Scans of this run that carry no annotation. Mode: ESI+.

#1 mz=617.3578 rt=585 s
(123.998,0.05);(188.007,0.05);(219.173,1.00);(220.183,0.07);(303.102,0.04);(321.106,0.06);(333.115,0.08);(335.117,0.04);(336.125,0.05);(351.127,0.16);(352.123,0.06);(364.352,0.07);(415.965,0.04);(456.026,0.05);(475.178,0.04);(477.992,0.07);(540.015,0.28);(558.036,0.07)

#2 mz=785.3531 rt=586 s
(107.049,0.25);(159.074,0.11);(163.113,0.31);(171.086,0.13);(184.076,1.00);(219.101,0.13);(219.173,0.15);(257.076,0.12);(302.210,0.19);(415.173,0.22);(457.184,0.11);(494.306,0.10);(563.234,0.77);(564.230,0.43);(619.282,0.38);(633.511,0.10);(705.586,0.15);(782.868,0.14)

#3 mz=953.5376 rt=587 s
(107.047,0.19);(163.112,0.10);(353.178,0.11);(415.178,0.23);(563.233,1.00);(564.227,0.37);(565.238,0.17);(569.316,0.11);(619.294,0.47);(620.288,0.31);(621.295,0.09);(675.351,0.65);(676.351,0.18);(711.295,0.09);(712.287,0.09);(729.297,0.09);(731.419,0.40);(732.427,0.12)

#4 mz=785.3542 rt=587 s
(107.047,0.44);(108.055,0.09);(121.064,0.11);(175.080,0.14);(175.170,0.13);(184.072,1.00);(185.065,0.10);(186.083,0.09);(219.172,0.20);(409.265,0.09);(415.179,0.16);(457.178,0.14);(563.230,0.50);(564.233,0.21);(575.502,0.09);(600.500,0.09);(619.284,0.21);(620.300,0.12)

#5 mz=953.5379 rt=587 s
(107.047,0.09);(163.109,0.08);(205.112,0.07);(323.182,0.06);(415.178,0.08);(563.222,1.00);(564.229,0.32);(619.287,0.21);(620.281,0.16);(675.351,0.23);(676.347,0.20);(677.350,0.08);(678.363,0.07);(711.274,0.12);(730.275,0.07);(731.415,0.23);(732.419,0.24);(733.419,0.09)

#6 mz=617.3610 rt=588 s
(203.134,0.05);(219.174,1.00);(220.178,0.10);(277.227,0.05);(317.110,0.06);(333.105,0.06);(334.116,0.06);(337.127,0.10);(351.122,0.24);(352.136,0.07);(353.947,0.06);(378.350,0.05);(380.351,0.07);(415.982,0.06);(477.987,0.05);(540.001,0.14);(562.405,0.05);(573.370,0.05)

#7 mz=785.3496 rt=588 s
(107.048,0.19);(163.110,0.17);(164.115,0.04);(184.073,1.00);(185.077,0.05);(186.072,0.05);(187.115,0.06);(207.992,0.09);(219.180,0.15);(368.129,0.05);(415.169,0.05);(563.226,0.32);(564.229,0.11);(619.263,0.07);(619.300,0.13);(621.312,0.05);(736.575,0.06);(783.213,0.04)

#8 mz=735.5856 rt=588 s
(163.114,0.42);(164.097,0.11);(164.114,0.21);(178.028,0.14);(209.208,0.12);(252.111,0.11);(263.227,0.11);(279.132,0.17);(280.137,0.15);(297.142,0.16);(391.256,1.00);(392.262,0.17);(409.269,0.19);(410.262,0.12);(521.397,0.24);(543.393,0.14);(599.494,0.23);(733.478,0.14)

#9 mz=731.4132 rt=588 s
(107.050,0.15);(143.965,0.19);(163.114,1.00);(205.116,0.24);(206.129,0.21);(279.136,0.17);(301.288,0.17);(391.256,0.28);(409.262,0.23);(493.387,0.17);(521.399,0.38);(563.223,0.26);(564.220,0.18);(569.312,0.32);(589.516,0.38);(589.557,0.18);(710.638,0.17);(731.414,0.95)

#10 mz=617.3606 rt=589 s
(163.109,0.05);(219.125,0.06);(219.174,1.00);(235.998,0.05);(259.167,0.10);(333.103,0.07);(333.124,0.06);(335.102,0.09);(336.115,0.06);(338.128,0.06);(351.094,0.05);(351.125,0.20);(433.174,0.05);(455.993,0.06);(476.234,0.05);(540.014,0.12);(558.019,0.06);(569.292,0.05)

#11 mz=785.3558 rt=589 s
(107.045,0.04);(163.111,0.04);(184.073,1.00);(186.078,0.08);(205.142,0.04);(208.054,0.06);(343.166,0.04);(391.279,0.04);(415.182,0.09);(563.254,0.13);(564.233,0.06);(619.293,0.14);(620.306,0.04);(621.289,0.04);(623.039,0.04);(627.405,0.04);(736.536,0.04);(736.592,0.07)

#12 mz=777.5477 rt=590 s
(167.105,0.12);(184.073,1.00);(224.066,0.10);(249.110,0.09);(253.209,0.14);(267.085,0.19);(268.085,0.08);(279.122,0.10);(285.095,0.27);(326.962,0.08);(355.062,0.13);(391.257,0.13);(525.332,0.10);(534.982,0.09);(605.398,0.15);(719.501,0.13);(775.532,0.16);(777.553,0.98)

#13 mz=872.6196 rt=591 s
(158.983,0.10);(189.095,0.06);(259.091,0.06);(290.343,0.08);(345.139,0.07);(362.158,0.06);(420.187,0.10);(436.247,0.06);(493.318,0.06);(532.326,0.06);(585.314,0.08);(639.505,0.06);(652.453,0.06);(760.489,0.07);(812.616,0.08);(813.607,0.15);(870.594,0.09);(872.615,1.00)

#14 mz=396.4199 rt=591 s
(97.099,0.39);(119.093,0.27);(130.156,0.21);(131.971,0.35);(145.099,0.37);(157.029,0.22);(188.920,0.23);(279.056,0.24);(284.284,0.21);(287.166,0.31);(299.960,0.20);(325.190,0.24);(340.319,0.23);(340.355,1.00);(341.354,0.21);(341.386,0.33);(341.703,0.21);(394.398,0.30)

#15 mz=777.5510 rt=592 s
(114.087,0.09);(137.133,0.06);(184.072,1.00);(219.064,0.08);(247.062,0.09);(267.088,0.32);(285.093,0.22);(324.301,0.08);(355.067,0.08);(391.245,0.08);(391.954,0.07);(576.501,0.06);(665.436,0.19);(717.516,0.17);(719.508,0.08);(775.432,0.09);(775.530,0.34);(777.541,0.94)

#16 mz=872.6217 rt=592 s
(189.057,0.03);(279.119,0.03);(281.144,0.03);(316.155,0.04);(319.082,0.04);(323.118,0.05);(325.236,0.03);(362.145,0.04);(363.161,0.04);(420.136,0.03);(501.280,0.04);(574.418,0.03);(636.282,0.04);(760.486,0.03);(810.590,0.03);(812.588,0.08);(870.602,0.14);(872.625,1.00)

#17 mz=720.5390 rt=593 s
(151.105,0.06);(232.133,0.10);(278.135,0.11);(324.137,0.07);(325.141,0.12);(327.071,0.15);(392.274,0.09);(436.264,0.18);(452.295,0.09);(496.284,0.18);(497.298,0.07);(548.387,0.09);(600.519,0.07);(608.416,0.26);(609.425,0.16);(610.431,0.19);(635.334,0.07);(720.537,1.00)

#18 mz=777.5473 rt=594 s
(102.048,0.07);(184.071,1.00);(184.100,0.06);(203.130,0.11);(221.088,0.09);(267.085,0.22);(282.052,0.07);(285.092,0.11);(341.159,0.07);(512.357,0.13);(575.502,0.07);(715.505,0.08);(716.517,0.07);(719.518,0.13);(774.586,0.19);(775.530,0.14);(775.600,0.07);(777.542,0.40)

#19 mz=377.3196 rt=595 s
(109.100,0.12);(117.073,0.13);(143.073,0.07);(149.031,0.10);(155.086,0.10);(157.099,0.12);(163.020,0.09);(209.135,0.09);(251.174,0.10);(252.197,0.19);(253.196,0.13);(282.957,0.12);(293.251,0.08);(302.193,0.08);(335.172,0.08);(374.285,0.24);(375.292,1.00);(377.320,0.11)

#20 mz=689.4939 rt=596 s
(135.969,0.05);(163.112,0.04);(167.075,0.04);(205.130,0.08);(221.225,0.05);(235.061,0.06);(253.108,0.06);(266.251,0.04);(288.198,0.04);(297.130,0.04);(355.014,0.04);(465.245,0.11);(577.370,0.21);(578.369,0.04);(579.369,0.05);(630.000,0.05);(685.646,0.04);(689.492,1.00)

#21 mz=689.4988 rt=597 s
(113.966,0.03);(138.894,0.03);(155.009,0.03);(172.116,0.04);(211.148,0.03);(269.996,0.02);(393.320,0.03);(444.970,0.03);(465.249,0.12);(466.247,0.03);(519.989,0.03);(521.303,0.03);(556.123,0.02);(577.368,0.29);(578.380,0.06);(589.497,0.03);(603.219,0.03);(689.492,1.00)

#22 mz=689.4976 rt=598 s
(129.106,0.03);(175.147,0.03);(205.177,0.03);(207.101,0.03);(310.231,0.04);(444.257,0.03);(465.248,0.11);(467.240,0.03);(484.255,0.03);(570.354,0.03);(577.376,0.34);(578.381,0.07);(579.381,0.07);(582.968,0.03);(630.375,0.03);(686.137,0.03);(686.549,0.03);(689.500,1.00)

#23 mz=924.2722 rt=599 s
(149.047,0.11);(223.062,0.17);(281.051,0.10);(285.009,0.16);(299.060,0.12);(300.064,0.10);(355.068,1.00);(356.068,0.27);(357.062,0.14);(359.034,0.37);(360.029,0.10);(371.101,0.32);(400.984,0.10);(429.084,0.26);(430.082,0.16);(431.088,0.11);(445.116,0.10);(922.026,0.14)

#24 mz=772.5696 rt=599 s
(99.080,0.15);(109.102,0.12);(147.113,0.11);(184.070,0.20);(191.001,0.11);(207.134,0.11);(222.171,0.13);(279.186,0.12);(293.180,0.26);(335.228,0.46);(359.043,0.12);(378.281,0.11);(391.280,0.52);(511.355,0.10);(519.362,0.17);(575.500,0.12);(589.513,0.11);(772.571,1.00)

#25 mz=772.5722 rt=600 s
(102.095,0.17);(136.075,0.12);(157.113,0.14);(163.110,0.13);(184.071,0.45);(207.134,0.17);(225.152,0.18);(335.222,0.78);(336.218,0.35);(381.783,0.12);(391.279,0.55);(392.285,0.12);(425.270,0.15);(519.359,0.28);(575.432,0.17);(600.491,0.12);(769.315,0.14);(772.575,1.00)

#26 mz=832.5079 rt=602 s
(97.101,0.14);(126.136,0.22);(138.049,0.33);(213.156,0.14);(219.172,0.10);(236.028,0.38);(258.021,0.13);(271.148,0.12);(298.037,0.16);(321.183,0.15);(439.234,0.14);(553.264,0.10);(566.928,0.12);(576.275,0.13);(576.489,0.10);(577.271,0.13);(652.527,0.11);(832.509,1.00)

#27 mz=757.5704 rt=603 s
(135.967,0.05);(184.070,0.17);(293.174,0.06);(319.116,0.06);(432.235,0.09);(500.316,0.07);(543.370,0.07);(546.969,0.05);(599.491,0.06);(621.491,0.06);(645.439,0.11);(647.444,0.07);(691.518,0.06);(692.492,0.07);(719.458,0.13);(754.976,0.05);(755.517,0.08);(757.567,1.00)

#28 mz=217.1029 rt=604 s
(98.965,0.19);(132.076,0.15);(133.931,0.23);(134.073,0.19);(135.920,0.17);(138.086,0.14);(146.942,0.09);(155.012,0.15);(159.099,0.12);(201.791,0.19);(217.103,1.00)

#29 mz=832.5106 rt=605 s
(107.970,0.10);(233.013,0.09);(235.981,0.09);(245.274,0.10);(246.244,0.09);(253.113,0.17);(379.267,0.10);(387.203,0.11);(526.208,0.12);(555.296,0.09);(575.506,0.20);(576.253,0.14);(599.476,0.15);(634.384,0.09);(662.534,0.11);(680.948,0.10);(830.571,0.10);(832.501,1.00)

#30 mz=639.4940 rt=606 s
(117.964,0.14);(137.967,0.12);(200.155,0.21);(211.069,0.16);(215.170,0.12);(219.009,0.21);(229.122,0.14);(232.143,0.16);(251.121,0.11);(277.138,0.14);(322.210,0.13);(323.194,0.10);(356.218,0.17);(359.230,0.11);(442.915,0.10);(577.976,0.09);(637.481,0.12);(639.490,1.00)

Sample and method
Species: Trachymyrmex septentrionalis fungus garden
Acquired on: maXis
Material: fungus garden
Method: C18 UHPLC, maXis Q-TOF ESI
Extract: DCM:MeOH 2:1
Data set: 20180213 NSF FGA metadata MassIVE
